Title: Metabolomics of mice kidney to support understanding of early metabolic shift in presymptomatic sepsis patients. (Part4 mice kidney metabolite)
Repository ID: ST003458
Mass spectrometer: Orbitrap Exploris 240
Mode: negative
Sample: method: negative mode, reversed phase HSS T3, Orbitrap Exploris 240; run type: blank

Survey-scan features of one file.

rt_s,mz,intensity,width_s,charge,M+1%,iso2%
872,182.902,2.6e4,12,-,-,-
873,398.141,3.7e4,15,-,-,-
873,518.832,3.6e4,10,-,-,-
873,688.752,3.6e4,11,-,-,-
873,605.757,2.7e4,9,-,-,-
874,280.869,3.8e4,5,-,-,-
874,455.803,3.1e4,3,-,-,-
874,231.871,2.9e4,8,-,-,-
874,335.881,2.9e4,6,-,-,-
874,191.946,4.0e4,26,-,-,-
874,178.961,3.5e4,5,-,-,-
874,349.866,3.4e4,8,-,-,-
874,215.846,3.1e4,5,-,-,-
874,325.907,2.7e4,8,-,-,-
875,187.889,3.5e4,10,-,-,-
875,686.751,3.4e4,16,-,-,-
875,464.880,3.3e4,7,-,-,-
875,215.882,2.4e4,10,-,-,-
876,100.929,4.3e4,10,-,-,-
876,100.926,4.1e4,18,-,-,-
876,242.839,4.4e4,7,-,-,-
876,287.836,3.1e4,5,-,-,-
876,493.819,2.9e4,3,-,-,-
877,110.976,4.0e4,11,-,-,-
877,168.989,3.1e4,4,-,-,-
878,365.884,4.8e4,192,-,-,-
878,620.766,4.2e4,5,-,-,-
878,117.913,3.7e4,8,-,-,-
878,544.818,2.9e4,4,-,-,-
878,473.836,5.2e4,7,-,-,-
878,156.895,2.8e4,7,-,-,-
878,466.795,2.6e4,5,-,-,-
879,191.932,4.0e4,5,-,-,-
879,136.863,3.9e4,9,-,-,-
879,610.809,3.1e4,4,-,-,-
879,218.817,2.9e4,6,-,-,-
879,654.720,2.9e4,13,-,-,-
879,747.692,2.8e4,16,-,-,-
879,174.961,2.8e4,8,-,-,-
879,292.869,2.2e4,5,-,-,-
879,398.887,4.3e4,46,-,-,-
879,433.872,3.5e4,3,-,-,-
879,248.922,3.3e4,11,-,-,-
880,202.857,3.0e4,7,-,-,-
880,673.705,2.8e4,5,-,-,-
880,178.961,2.6e4,4,-,-,-
881,209.919,3.9e4,9,-,-,-
881,384.874,3.3e4,24,-,-,-
881,164.836,3.3e4,6,-,-,-
881,321.872,2.9e4,11,-,-,-
881,146.927,2.9e4,12,-,-,-
881,728.811,2.8e4,4,-,-,-
881,186.934,2.7e4,7,-,-,-
881,216.870,2.6e4,9,-,-,-
881,193.839,3.8e4,5,-,-,-
881,418.846,3.5e4,8,-,-,-
881,166.994,3.3e4,5,-,-,-
881,336.879,3.0e4,6,-,-,-
882,294.880,3.3e4,15,-,-,-
882,128.950,3.1e4,5,-,-,-
882,306.909,2.9e4,5,-,-,-
883,102.934,7.2e4,4,-,-,-
883,265.148,3.9e4,31,-,-,-
883,524.775,3.6e4,20,-,-,-
883,102.957,3.0e4,9,-,-,-
883,624.756,2.8e4,6,-,-,-
883,230.862,2.5e4,4,-,-,-
883,212.882,2.5e4,5,-,-,-
883,622.761,3.7e4,16,-,-,-
884,141.936,2.8e4,11,-,-,-
884,611.716,2.7e4,5,-,-,-
885,239.870,4.0e4,16,-,-,-
885,297.827,3.1e4,14,-,-,-
885,191.937,2.7e4,12,-,-,-
885,187.889,2.4e4,4,-,-,-
885,311.843,3.7e4,18,-,-,-
885,191.932,3.7e4,12,-,-,-
885,530.805,3.6e4,11,-,-,-
885,544.818,3.3e4,4,-,-,-
885,384.874,3.2e4,7,-,-,-
885,678.795,2.9e4,9,-,-,-
885,186.934,2.7e4,5,-,-,-
885,215.973,2.3e4,6,-,-,-
885,84.939,2.3e4,6,-,-,-
886,256.867,4.4e4,11,-,-,-
886,670.779,3.9e4,21,-,-,-
886,134.047,3.6e4,16,-,-,-
886,244.848,3.1e4,8,-,-,-
886,147.939,2.4e4,6,-,-,-
887,100.938,5.5e4,5,-,-,-
887,202.857,5.4e4,10,-,-,-
887,100.929,4.4e4,5,-,-,-
887,200.852,3.7e4,5,-,-,-
887,181.862,3.5e4,9,-,-,-
887,309.857,3.4e4,11,-,-,-
887,414.851,3.3e4,3,-,-,-
888,304.908,4.9e4,12,-,-,-
888,312.172,4.1e4,13,-,-,-
888,747.692,3.7e4,6,-,-,-
888,673.706,3.5e4,3,-,-,-
888,292.869,3.4e4,10,-,-,-
888,257.920,2.9e4,20,-,-,-
889,473.836,3.2e4,6,-,-,-
889,334.907,2.9e4,14,-,-,-
889,230.905,2.6e4,7,-,-,-
889,280.869,2.5e4,12,-,-,-
890,554.719,3.4e4,9,-,-,-
890,193.839,3.2e4,5,-,-,-
890,98.907,3.0e4,4,-,-,-
890,245.856,2.4e4,5,-,-,-
890,203.844,2.4e4,5,-,-,-
891,480.811,3.3e4,24,-,-,-
891,417.848,2.6e4,6,-,-,-
891,244.884,3.5e4,16,-,-,-
891,146.884,3.2e4,7,-,-,-
891,468.816,2.9e4,15,-,-,-
891,463.891,2.7e4,10,-,-,-
891,157.968,2.7e4,9,-,-,-
893,610.808,3.2e4,7,-,-,-
893,270.971,2.6e4,13,-,-,-
893,686.751,3.8e4,3,-,-,-
893,187.889,2.9e4,7,-,-,-
893,624.707,2.6e4,5,-,-,-
893,501.860,2.4e4,3,-,-,-
895,83.952,3.6e4,13,-,-,-
895,388.890,2.3e4,5,-,-,-
895,525.771,3.3e4,7,-,-,-
895,583.810,3.3e4,6,-,-,-
895,218.952,2.7e4,8,-,-,-
